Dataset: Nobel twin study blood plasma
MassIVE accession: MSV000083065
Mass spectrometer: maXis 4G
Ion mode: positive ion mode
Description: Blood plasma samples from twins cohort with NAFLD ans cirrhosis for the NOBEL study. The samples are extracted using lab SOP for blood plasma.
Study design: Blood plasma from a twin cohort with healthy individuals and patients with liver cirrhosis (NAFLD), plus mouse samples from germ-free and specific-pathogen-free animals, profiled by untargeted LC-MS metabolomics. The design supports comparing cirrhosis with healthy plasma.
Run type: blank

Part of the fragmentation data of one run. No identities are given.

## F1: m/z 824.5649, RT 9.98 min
mz,intensity
86.098,5
125.001,9
146.982,8
184.074,100
185.078,4
639.498,7
640.519,5
645.484,4
822.552,12
824.566,11

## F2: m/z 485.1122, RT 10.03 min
mz,intensity
149.100,11
157.010,13
184.075,14
188.155,23
207.072,15
220.952,12
299.084,17
443.290,12
478.321,15
485.114,100

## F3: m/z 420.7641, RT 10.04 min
mz,intensity
86.098,39
163.016,70
168.093,33
171.032,40
184.072,58
319.193,41
335.170,100
337.212,42
369.192,55
374.984,36

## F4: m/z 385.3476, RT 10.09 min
mz,intensity
97.068,9
109.065,14
135.115,14
137.051,8
163.010,8
199.152,9
228.132,9
249.267,11
268.332,8
385.349,100

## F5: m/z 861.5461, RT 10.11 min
mz,intensity
109.104,9
117.070,7
184.073,100
239.239,8
262.052,7
599.516,7
601.512,51
602.520,26
603.532,25
858.501,13

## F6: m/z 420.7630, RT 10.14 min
mz,intensity
86.097,65
143.081,32
163.018,55
184.075,100
329.239,34
335.180,85
337.169,86
351.185,64
357.234,31
390.203,31

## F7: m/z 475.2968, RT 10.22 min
mz,intensity
175.114,13
184.074,36
251.046,100
307.110,77
308.118,14
363.170,64
364.176,34
419.230,91
420.250,19
475.292,48

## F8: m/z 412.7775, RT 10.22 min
mz,intensity
86.098,30
125.005,12
181.030,10
184.075,17
319.193,56
337.206,100
338.203,27
341.175,26
355.215,17
359.249,14

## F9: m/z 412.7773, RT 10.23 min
mz,intensity
81.072,29
86.098,41
319.195,65
320.199,32
337.206,100
338.205,41
341.179,30
355.212,24
359.248,20
412.776,24

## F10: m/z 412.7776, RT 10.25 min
mz,intensity
86.097,41
118.922,12
163.018,12
184.069,19
319.193,39
337.205,100
338.200,25
339.218,11
341.175,13
355.223,16

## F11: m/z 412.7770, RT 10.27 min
mz,intensity
81.072,12
86.098,13
313.273,12
319.194,28
320.201,15
337.206,100
338.211,50
341.241,17
342.185,21
355.216,22

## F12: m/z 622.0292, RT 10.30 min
mz,intensity
184.073,24
204.977,3
227.928,3
270.920,3
331.959,3
333.948,3
351.958,7
412.005,3
540.016,5
622.030,100

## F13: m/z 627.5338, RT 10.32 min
mz,intensity
81.072,39
86.098,41
146.982,20
183.113,23
184.078,100
204.186,27
341.299,23
431.780,25
625.348,21
627.533,40

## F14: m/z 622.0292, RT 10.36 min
mz,intensity
184.073,23
227.929,5
245.933,4
267.941,8
269.935,5
292.918,6
331.959,5
393.972,6
540.013,5
622.030,100

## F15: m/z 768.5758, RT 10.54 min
mz,intensity
86.098,5
104.110,2
125.000,11
137.063,1
184.074,100
185.079,4
264.268,2
625.516,1
756.543,1
766.571,3

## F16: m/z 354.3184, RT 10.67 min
mz,intensity
77.005,13
109.068,16
113.078,18
184.076,37
185.077,13
264.267,14
295.292,12
313.303,14
331.303,100
354.318,56

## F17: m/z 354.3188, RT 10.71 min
mz,intensity
77.006,37
99.064,40
101.041,24
117.075,22
184.073,100
264.266,26
313.288,30
331.303,93
333.306,22
354.315,49

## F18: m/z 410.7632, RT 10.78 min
mz,intensity
86.096,10
125.000,20
163.017,24
184.075,26
233.068,9
319.199,44
320.198,8
337.205,100
338.212,35
355.215,17

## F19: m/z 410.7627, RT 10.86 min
mz,intensity
125.001,19
135.118,8
163.019,13
170.994,7
184.075,24
319.196,29
337.207,100
338.209,18
355.208,15
410.758,9

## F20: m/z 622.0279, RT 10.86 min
mz,intensity
184.076,23
185.079,8
225.935,4
245.937,4
287.949,4
413.980,4
540.003,6
558.016,5
620.406,4
622.029,100

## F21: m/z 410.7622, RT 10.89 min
mz,intensity
86.097,18
118.916,6
124.999,18
163.020,16
184.072,25
319.196,16
337.204,100
338.204,18
342.187,8
355.216,7

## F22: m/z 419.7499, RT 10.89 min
mz,intensity
86.097,54
125.000,41
184.075,100
189.005,24
225.037,24
334.171,24
335.166,69
337.168,68
338.169,36
352.179,23

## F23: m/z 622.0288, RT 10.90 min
mz,intensity
184.075,23
185.078,6
228.913,4
245.937,10
247.933,4
393.975,4
475.993,4
477.991,6
620.380,4
622.029,100

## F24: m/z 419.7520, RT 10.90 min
mz,intensity
124.999,34
184.073,100
185.017,29
189.010,25
201.016,30
203.015,29
335.165,77
337.165,100
340.166,27
390.261,29

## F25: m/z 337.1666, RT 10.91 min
mz,intensity
97.069,83
123.115,88
125.074,88
159.000,69
162.964,67
201.019,92
223.100,83
317.135,75
321.310,100
335.158,87

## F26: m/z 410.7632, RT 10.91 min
mz,intensity
86.092,12
125.002,24
157.018,10
184.074,34
265.271,17
319.197,51
320.197,21
337.208,100
338.147,12
338.210,17

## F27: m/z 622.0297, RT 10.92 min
mz,intensity
184.076,11
246.919,5
247.933,4
267.941,3
269.943,3
288.950,3
289.947,3
539.998,3
558.009,4
622.028,100

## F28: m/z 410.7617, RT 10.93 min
mz,intensity
125.001,10
163.018,9
184.072,19
319.195,15
336.826,9
337.206,100
338.215,17
341.188,11
355.213,17
356.218,9

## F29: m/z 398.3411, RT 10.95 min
mz,intensity
86.095,29
99.118,21
125.002,40
184.073,100
264.271,32
317.178,24
334.186,15
336.198,20
337.204,20
339.217,27

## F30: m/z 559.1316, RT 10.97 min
mz,intensity
113.061,9
179.084,8
184.075,11
226.043,9
264.257,8
267.004,15
300.065,11
538.458,9
547.744,11
559.134,100

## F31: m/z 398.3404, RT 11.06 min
mz,intensity
125.001,22
163.017,25
184.074,100
250.255,31
264.267,24
331.206,24
335.193,20
336.190,20
353.874,17
379.311,17

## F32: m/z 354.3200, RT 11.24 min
mz,intensity
77.006,12
77.038,11
109.041,8
111.061,9
131.089,11
207.219,10
210.883,9
313.296,30
331.305,100
354.325,19

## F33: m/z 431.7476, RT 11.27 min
mz,intensity
86.098,76
125.000,58
163.016,39
167.001,20
181.027,20
184.076,100
189.009,31
191.006,20
211.031,19
383.173,31

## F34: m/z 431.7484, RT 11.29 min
mz,intensity
86.096,40
163.016,88
172.994,24
184.074,100
189.008,28
191.002,25
191.035,22
199.003,29
209.012,20
382.171,29

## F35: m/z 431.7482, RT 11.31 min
mz,intensity
86.097,100
125.000,46
163.015,41
184.074,84
189.009,33
211.029,32
213.024,29
249.046,27
382.169,28
383.169,30

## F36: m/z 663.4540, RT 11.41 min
mz,intensity
184.074,51
327.077,60
383.140,51
439.201,40
495.271,100
496.269,28
551.328,33
552.333,18
607.393,47
663.454,67

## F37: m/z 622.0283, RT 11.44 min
mz,intensity
184.075,42
212.915,6
225.931,6
227.922,8
229.920,8
269.935,6
290.925,7
478.331,10
540.006,9
622.027,100

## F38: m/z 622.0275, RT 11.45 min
mz,intensity
125.004,5
184.075,24
212.914,5
227.926,5
267.943,6
274.935,5
393.973,5
477.986,6
540.008,13
622.026,100

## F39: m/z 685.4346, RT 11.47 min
mz,intensity
119.088,6
137.059,4
184.074,50
185.076,5
232.130,5
246.194,4
339.293,4
441.296,4
683.855,4
685.435,100

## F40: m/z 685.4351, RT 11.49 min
mz,intensity
177.114,3
184.073,60
221.104,3
225.040,5
238.090,3
437.230,4
496.237,4
665.453,5
683.334,3
685.435,100

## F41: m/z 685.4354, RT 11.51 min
mz,intensity
86.098,3
124.998,3
184.074,51
185.079,3
197.082,3
204.156,3
223.064,3
298.718,3
421.789,3
685.436,100

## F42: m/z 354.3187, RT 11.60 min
mz,intensity
77.007,15
93.039,14
99.065,44
125.055,14
131.091,13
133.078,13
147.080,15
260.027,13
313.284,29
331.305,100

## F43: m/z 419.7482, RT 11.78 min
mz,intensity
86.097,49
124.999,28
140.985,37
153.992,18
163.015,27
181.024,26
184.074,100
223.026,20
229.040,28
361.170,34

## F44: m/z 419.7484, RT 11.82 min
mz,intensity
86.097,80
125.000,63
163.015,63
166.065,32
184.076,100
211.029,31
223.024,52
225.026,29
358.165,40
361.173,57

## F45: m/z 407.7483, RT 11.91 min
mz,intensity
86.098,63
124.999,32
163.016,54
184.075,66
189.008,21
264.269,23
335.158,19
337.169,100
338.167,19
339.166,33

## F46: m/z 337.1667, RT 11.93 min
mz,intensity
95.085,72
97.102,100
142.978,79
189.005,72
211.001,74
224.975,74
268.269,89
313.904,81
322.329,70
337.169,79

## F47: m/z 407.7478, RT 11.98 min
mz,intensity
86.098,43
125.001,46
163.016,55
181.026,39
184.075,100
185.007,24
199.029,23
205.017,25
337.168,42
339.166,24

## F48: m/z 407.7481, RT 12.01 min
mz,intensity
86.097,44
125.000,45
163.016,21
174.989,17
184.074,100
189.004,17
239.059,26
337.165,57
338.167,21
339.167,22

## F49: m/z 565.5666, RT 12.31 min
mz,intensity
208.095,15
270.139,12
282.280,100
283.282,30
299.302,18
310.308,49
311.312,40
327.338,13
493.241,13
565.571,65

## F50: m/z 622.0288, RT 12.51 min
mz,intensity
184.071,17
201.987,8
225.931,10
245.941,11
247.926,8
264.269,9
269.940,14
475.993,11
477.994,14
622.029,100

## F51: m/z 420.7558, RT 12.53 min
mz,intensity
86.098,45
163.014,71
184.074,100
189.007,64
199.021,42
200.997,41
225.044,38
337.163,78
339.160,53
340.163,37

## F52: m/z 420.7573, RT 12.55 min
mz,intensity
86.097,60
125.000,26
163.017,40
184.074,55
185.008,41
199.030,29
203.026,30
239.053,21
337.167,100
338.169,36

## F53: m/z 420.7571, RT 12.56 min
mz,intensity
86.097,72
163.016,47
170.997,29
184.073,48
189.008,22
199.009,26
203.018,24
337.168,100
338.168,66
339.161,71

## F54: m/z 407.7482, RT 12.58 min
mz,intensity
86.098,51
125.000,58
163.016,85
181.027,38
184.075,100
199.002,45
264.272,58
335.161,46
337.162,55
339.167,59

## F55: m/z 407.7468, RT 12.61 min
mz,intensity
86.097,23
153.022,17
184.073,100
185.012,30
185.078,18
225.044,27
264.265,27
337.170,57
339.162,23
398.341,16

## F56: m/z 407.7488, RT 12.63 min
mz,intensity
86.098,32
163.016,43
170.994,20
184.074,100
225.042,16
334.168,18
337.167,36
338.165,21
339.161,29
407.745,16

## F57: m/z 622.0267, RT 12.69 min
mz,intensity
184.073,8
212.912,8
247.934,8
264.269,43
285.949,8
477.986,8
540.007,11
604.602,10
620.423,8
622.027,100

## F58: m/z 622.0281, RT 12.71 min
mz,intensity
184.073,18
212.919,9
247.937,7
264.266,17
539.996,14
602.582,6
604.603,17
605.605,7
619.499,11
622.029,100

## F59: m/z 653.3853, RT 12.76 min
mz,intensity
184.073,25
264.271,31
265.274,17
271.146,7
282.282,8
315.144,6
449.303,5
632.632,8
633.635,12
653.389,100

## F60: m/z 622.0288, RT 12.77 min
mz,intensity
184.075,22
212.914,9
225.929,8
236.237,8
264.271,15
267.943,14
540.010,11
604.601,14
619.400,7
622.028,100
